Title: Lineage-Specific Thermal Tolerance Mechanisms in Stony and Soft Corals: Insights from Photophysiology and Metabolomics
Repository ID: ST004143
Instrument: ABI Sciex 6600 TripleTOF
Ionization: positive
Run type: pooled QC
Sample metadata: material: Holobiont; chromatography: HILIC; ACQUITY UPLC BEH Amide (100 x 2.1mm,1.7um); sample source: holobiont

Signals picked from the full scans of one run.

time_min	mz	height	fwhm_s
0.17	83.061	2.6e7	9
0.27	83.061	2.7e7	7
0.29	126.078	1.7e7	17
0.37	504.209	3.9e7	3
0.37	457.193	3.6e7	3
0.37	774.283	2.6e7	3
0.37	578.246	2.5e7	3
0.37	818.310	2.5e7	3
0.37	582.241	2.0e7	3
0.37	788.299	1.7e7	3
0.37	822.304	1.6e7	3
0.38	409.172	2.9e8	4
0.38	395.156	7.4e7	3
0.38	453.198	4.8e7	3
0.38	649.237	3.1e7	3
0.38	663.252	1.9e7	3
0.38	430.101	1.9e7	3
0.38	392.145	1.8e7	3
0.38	914.304	1.6e7	4
0.39	635.231	3.6e7	4
0.39	439.183	2.8e7	5
0.39	679.256	2.7e7	4
0.39	771.284	2.3e7	3
0.39	919.318	1.6e7	4
0.39	564.231	1.6e7	5
0.40	524.187	1.4e8	3
0.40	538.203	6.8e7	3
0.40	803.273	3.2e7	4
0.40	492.161	2.6e7	3
0.40	917.341	2.2e7	5
0.40	654.214	1.9e7	3
0.40	506.177	1.8e7	5
0.41	549.194	2.1e8	3
0.41	646.236	1.8e8	3
0.41	554.210	5.0e7	3
0.41	794.270	4.7e7	4
0.41	789.257	4.6e7	4
0.41	750.246	4.5e7	3
0.41	632.220	4.3e7	3
0.41	528.183	4.1e7	3
0.41	903.325	3.4e7	5
0.41	535.179	3.3e7	3
0.41	478.194	3.2e7	4
0.41	510.173	2.6e7	5
0.41	479.166	2.3e7	3
0.41	510.182	2.3e7	3
0.41	557.173	2.0e7	3
0.42	521.188	6.5e8	3
0.42	664.210	2.0e8	3
0.42	678.226	1.6e8	3
0.42	424.147	1.1e8	3
0.42	413.167	4.2e7	3
0.42	491.178	2.8e7	2
0.42	412.135	2.1e7	3
0.42	632.184	2.0e7	3
0.44	778.277	1.5e8	3
0.44	792.294	9.9e7	3
0.44	507.172	9.7e7	3
0.44	669.225	7.4e7	3
0.44	683.241	5.3e7	3
0.44	625.199	4.7e7	4
0.44	764.262	4.2e7	5
0.44	593.209	3.3e7	3
0.44	356.145	2.8e7	3
0.44	607.225	2.4e7	5
0.44	650.194	2.2e7	3
0.44	496.156	2.1e7	3
0.45	553.178	1.1e8	3
0.45	576.261	9.0e7	3
0.45	489.198	6.4e7	3
0.45	662.231	2.4e7	3
0.46	539.162	1.4e8	3
0.46	667.246	9.6e7	3
0.46	396.140	5.3e7	3
0.46	639.215	4.3e7	5
0.46	901.346	3.9e7	3
0.46	732.273	3.7e7	3
0.46	454.157	2.7e7	3
0.46	887.331	2.7e7	3
0.46	468.161	2.0e7	4
0.47	653.230	1.7e8	3
0.47	762.283	1.1e8	3
0.47	537.183	7.4e7	3
0.47	718.257	3.0e7	3
0.47	397.172	1.7e7	3
0.47	482.177	1.6e7	4
0.48	822.304	1.8e8	3
0.48	836.319	1.1e8	4
0.48	637.235	9.8e7	3
0.48	776.299	8.9e7	4
0.48	651.251	8.7e7	3
0.48	808.288	6.4e7	3
0.48	947.351	5.3e7	3
0.48	551.199	3.8e7	3
0.48	961.367	3.5e7	3
0.48	523.168	3.2e7	3
0.48	693.273	2.8e7	3
0.48	544.178	2.8e7	3
0.48	890.330	1.9e7	3
0.48	933.335	1.8e7	4
